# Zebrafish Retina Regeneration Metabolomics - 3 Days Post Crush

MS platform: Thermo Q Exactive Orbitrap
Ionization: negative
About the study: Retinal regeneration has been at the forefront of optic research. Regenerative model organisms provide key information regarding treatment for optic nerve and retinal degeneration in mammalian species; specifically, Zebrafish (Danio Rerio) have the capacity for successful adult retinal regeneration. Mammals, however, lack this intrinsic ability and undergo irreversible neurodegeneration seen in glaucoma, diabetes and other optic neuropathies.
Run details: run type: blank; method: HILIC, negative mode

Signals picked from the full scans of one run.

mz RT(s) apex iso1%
512.840 279 3.2e4 -
300.913 279 2.3e4 -
208.098 279 2.3e4 -
237.953 280 1.3e5 -
315.931 280 3.1e4 -
119.036 280 2.8e4 -
353.945 281 7.5e4 -
312.936 281 3.0e4 -
202.987 282 2.2e5 -
284.991 282 6.3e4 -
194.956 282 3.9e4 -
231.979 282 3.5e4 -
147.946 283 1.1e5 -
192.958 283 1.0e5 -
158.935 283 6.9e4 -
132.954 283 6.4e4 -
302.964 283 4.6e4 -
127.896 283 4.5e4 -
435.948 283 4.0e4 -
209.004 283 2.7e4 -
369.919 283 2.5e4 -
176.950 283 2.5e4 -
221.958 284 1.3e5 -
125.899 284 1.2e5 -
125.898 284 8.0e4 -
149.060 284 3.3e4 -
234.970 284 2.9e4 -
530.905 285 3.5e4 -
247.171 285 2.8e4 -
449.899 286 9.2e4 32
191.984 286 5.8e4 -
303.962 286 5.5e4 -
423.859 286 4.0e4 -
411.937 286 3.7e4 -
292.935 286 3.5e4 -
433.888 286 3.4e4 -
412.934 286 3.4e4 -
410.939 286 3.2e4 -
425.855 286 2.8e4 -
400.978 286 2.7e4 -
